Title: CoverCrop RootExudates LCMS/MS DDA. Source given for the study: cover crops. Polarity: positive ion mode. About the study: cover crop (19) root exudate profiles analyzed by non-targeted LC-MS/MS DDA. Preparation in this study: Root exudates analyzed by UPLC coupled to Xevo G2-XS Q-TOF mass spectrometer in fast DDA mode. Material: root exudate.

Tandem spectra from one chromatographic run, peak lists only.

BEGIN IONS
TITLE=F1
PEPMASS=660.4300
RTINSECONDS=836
89.059 310
101.099 352
133.089 310
206.135 394
259.176 366
319.184 999
375.255 380
489.816 338
495.325 436
544.335 338
561.373 366
577.448 338
597.541 310
607.427 408
607.534 394
619.417 338
621.441 605
627.443 338
END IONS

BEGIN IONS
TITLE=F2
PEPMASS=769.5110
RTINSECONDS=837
59.049 350
269.167 309
302.670 247
308.217 288
387.269 258
395.269 309
415.235 216
489.296 227
497.401 999
527.341 237
573.384 515
576.373 216
578.500 433
677.435 391
685.478 268
724.979 216
732.153 391
743.625 288
END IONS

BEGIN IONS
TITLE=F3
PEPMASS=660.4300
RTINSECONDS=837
121.109 886
177.143 238
201.106 284
229.151 568
289.109 295
291.223 409
313.195 238
322.193 522
357.223 341
371.242 443
377.276 295
387.278 375
394.243 284
404.175 238
429.773 307
489.366 307
563.367 409
649.771 999
END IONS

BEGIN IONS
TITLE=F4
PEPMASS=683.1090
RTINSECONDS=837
97.106 999
100.111 392
177.113 646
215.161 450
233.180 548
274.103 411
287.240 431
291.209 666
314.207 490
411.203 411
445.410 470
474.718 470
477.309 470
500.389 509
562.527 411
603.444 842
640.447 411
654.571 646
END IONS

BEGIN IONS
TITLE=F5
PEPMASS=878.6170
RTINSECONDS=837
100.108 342
117.089 628
131.075 870
139.073 742
176.136 328
193.108 500
300.696 542
302.206 314
425.293 500
439.230 614
460.295 357
469.828 428
555.319 342
692.917 371
793.445 999
837.062 442
838.050 357
861.686 399
END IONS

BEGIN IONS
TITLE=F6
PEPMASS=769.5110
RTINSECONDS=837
175.143 183
192.101 133
226.167 171
251.137 171
311.254 285
313.201 152
388.251 234
438.278 228
486.253 146
497.361 392
539.367 177
557.353 247
646.406 196
669.965 171
736.014 272
741.158 146
760.575 183
769.515 999
END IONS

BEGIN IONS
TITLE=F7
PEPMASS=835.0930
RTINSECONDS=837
157.099 586
175.140 422
177.129 999
179.117 526
186.121 569
206.146 310
208.134 586
215.140 621
215.153 741
235.159 327
244.183 362
357.082 440
447.293 422
472.311 388
505.297 655
785.554 336
816.778 491
835.089 724
END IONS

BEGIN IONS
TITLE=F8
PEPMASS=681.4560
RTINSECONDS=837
59.052 677
166.127 500
173.122 999
191.121 403
217.140 451
218.150 451
228.136 644
267.827 564
319.192 435
357.233 403
399.213 758
408.300 435
482.831 660
496.332 677
565.453 483
594.400 451
646.631 532
681.454 886
END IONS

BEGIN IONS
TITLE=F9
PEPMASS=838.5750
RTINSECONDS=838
99.087 44
101.060 24
165.097 60
175.134 40
213.167 21
282.217 28
434.258 33
512.240 23
516.293 28
567.465 23
586.348 28
702.357 27
710.396 23
757.924 39
793.661 25
798.488 55
828.538 27
838.578 999
END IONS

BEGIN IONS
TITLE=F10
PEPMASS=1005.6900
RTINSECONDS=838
130.088 32
312.735 26
393.941 26
505.353 38
516.217 31
552.037 44
557.627 34
670.423 63
760.857 26
767.530 26
797.912 27
802.514 31
824.045 48
846.777 40
887.536 39
890.660 32
915.662 50
1005.680 999
END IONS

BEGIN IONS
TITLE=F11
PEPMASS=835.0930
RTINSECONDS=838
108.093 322
115.076 677
117.082 424
177.143 289
179.118 512
215.144 396
244.164 380
264.181 380
277.207 248
313.201 256
359.081 248
472.813 330
505.350 248
663.436 421
665.445 322
749.408 322
800.667 421
835.103 999
END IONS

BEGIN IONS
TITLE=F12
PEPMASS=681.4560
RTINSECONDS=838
115.080 622
173.147 452
201.121 641
215.176 509
229.207 622
277.109 810
366.238 999
379.233 452
406.298 471
409.776 735
439.315 641
468.317 622
524.854 622
525.835 452
578.843 452
607.400 942
614.473 659
642.346 622
END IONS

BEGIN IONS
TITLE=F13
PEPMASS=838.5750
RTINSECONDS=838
59.053 56
83.085 41
108.089 26
115.076 28
117.090 30
175.135 30
233.175 35
349.168 29
429.152 28
491.301 55
525.345 28
595.405 28
656.037 31
678.433 29
692.964 41
817.620 29
821.740 45
838.572 999
END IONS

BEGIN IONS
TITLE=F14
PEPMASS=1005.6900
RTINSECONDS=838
231.167 52
492.215 36
533.452 40
635.090 60
656.804 58
686.708 60
695.124 60
708.941 40
744.502 67
815.575 65
867.635 123
924.777 36
924.996 71
966.693 40
985.627 40
997.690 62
1005.684 999
END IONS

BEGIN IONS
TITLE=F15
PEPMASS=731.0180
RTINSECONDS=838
89.063 253
99.080 384
100.112 403
100.120 225
115.074 412
116.083 300
175.138 356
206.136 215
217.179 262
235.170 999
263.250 300
341.270 243
563.377 234
672.568 281
675.316 253
690.489 225
703.800 384
710.994 309
END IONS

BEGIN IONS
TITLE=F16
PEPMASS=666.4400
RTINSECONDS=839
145.103 216
237.154 225
355.070 208
439.376 407
444.280 208
445.294 251
447.466 260
475.817 432
483.168 216
488.306 216
488.331 216
503.322 510
550.357 225
582.267 225
593.338 329
626.464 285
649.604 216
666.436 999
END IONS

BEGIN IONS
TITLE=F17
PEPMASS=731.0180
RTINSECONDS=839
99.087 667
117.091 490
124.075 450
129.090 490
139.149 548
193.137 509
221.233 470
233.176 509
284.717 470
302.206 470
370.228 490
390.381 725
415.325 470
496.378 470
505.350 646
511.348 529
686.438 999
731.017 901
END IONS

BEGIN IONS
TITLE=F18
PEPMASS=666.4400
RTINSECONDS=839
59.051 349
186.121 421
242.285 253
249.150 289
282.286 361
284.167 325
431.269 337
459.343 373
489.331 253
499.234 373
511.494 674
545.362 999
599.525 349
603.458 265
613.573 265
619.895 481
629.597 481
666.436 602
END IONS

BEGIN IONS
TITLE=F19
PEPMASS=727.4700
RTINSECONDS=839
117.082 441
157.118 999
215.162 649
233.183 389
273.211 311
280.180 623
291.217 805
325.238 376
335.250 441
367.268 337
390.256 311
407.311 909
623.488 376
647.464 917
647.479 311
648.477 441
668.030 389
689.479 337
END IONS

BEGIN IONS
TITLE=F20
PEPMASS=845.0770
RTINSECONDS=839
189.018 24
287.074 37
389.259 29
417.991 39
523.167 27
572.294 24
580.158 29
590.523 40
700.182 38
704.514 39
717.499 26
725.845 28
746.491 28
781.599 34
811.840 34
815.593 27
816.057 41
845.078 999
END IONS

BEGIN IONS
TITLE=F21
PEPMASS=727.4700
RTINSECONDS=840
100.119 333
157.114 553
157.124 620
157.135 854
159.139 536
251.098 623
283.225 377
391.238 391
424.326 348
434.186 348
491.495 405
517.227 999
572.401 362
647.483 348
648.483 652
690.513 536
691.451 854
694.424 391
END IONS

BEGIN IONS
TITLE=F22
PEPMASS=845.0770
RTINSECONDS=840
115.065 52
231.165 47
244.176 43
269.243 36
344.970 36
550.646 38
563.365 40
576.018 45
604.265 41
674.421 41
683.602 41
698.463 36
747.238 36
773.524 45
784.633 48
816.049 76
816.565 53
845.067 999
END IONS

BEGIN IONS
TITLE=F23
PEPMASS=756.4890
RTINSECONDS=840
81.071 33
101.097 63
137.106 33
194.115 33
216.153 46
223.212 47
245.226 38
285.222 50
349.282 33
361.287 36
365.304 74
369.116 33
470.337 61
551.358 33
579.601 58
641.446 42
683.334 47
756.499 999
END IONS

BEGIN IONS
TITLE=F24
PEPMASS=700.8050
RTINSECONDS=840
115.075 643
133.086 561
276.133 315
367.730 356
387.243 342
419.287 602
427.303 506
482.317 356
581.919 589
598.889 370
600.073 329
637.397 383
641.251 356
655.556 424
660.483 999
667.861 999
683.559 383
700.815 561
END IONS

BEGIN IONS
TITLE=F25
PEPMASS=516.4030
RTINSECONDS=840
60.059 259
131.039 221
135.116 173
187.152 451
251.194 711
375.330 653
435.363 307
470.329 183
475.088 192
476.237 432
516.397 999
END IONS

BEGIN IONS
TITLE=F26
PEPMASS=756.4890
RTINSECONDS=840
72.084 58
173.108 105
213.118 58
216.162 53
233.176 60
407.206 135
527.431 83
585.430 53
594.532 83
607.391 53
608.597 75
612.050 103
617.564 70
635.539 68
653.390 53
665.795 85
701.450 60
756.490 999
END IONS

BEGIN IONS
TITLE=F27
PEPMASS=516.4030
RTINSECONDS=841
203.177 372
271.156 474
284.902 999
374.301 339
381.096 339
418.147 457
440.335 508
444.420 356
450.247 389
450.272 592
462.224 372
470.140 440
475.356 339
476.230 423
476.247 914
487.997 356
498.359 339
498.389 508
END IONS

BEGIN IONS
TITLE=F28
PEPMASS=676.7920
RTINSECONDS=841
59.048 500
175.139 672
233.178 448
291.214 741
317.157 500
371.753 516
432.410 568
459.299 689
483.807 878
491.312 500
518.831 482
544.459 516
586.408 672
596.378 603
599.384 999
639.540 482
653.404 482
676.788 568
END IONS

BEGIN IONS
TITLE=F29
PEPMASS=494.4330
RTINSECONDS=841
96.078 40
99.105 46
100.080 56
100.117 120
110.067 183
111.047 133
125.061 44
128.070 329
182.156 252
210.149 999
210.159 315
211.157 84
224.166 111
245.224 44
390.406 50
413.414 43
450.256 66
453.388 66
END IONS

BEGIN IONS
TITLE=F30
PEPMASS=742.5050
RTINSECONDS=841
115.076 122
117.102 81
175.141 70
235.174 96
267.168 75
390.311 67
392.314 67
434.284 84
453.408 119
457.408 70
470.413 99
478.295 113
693.450 70
696.477 113
715.450 99
716.290 70
738.122 75
742.507 999
END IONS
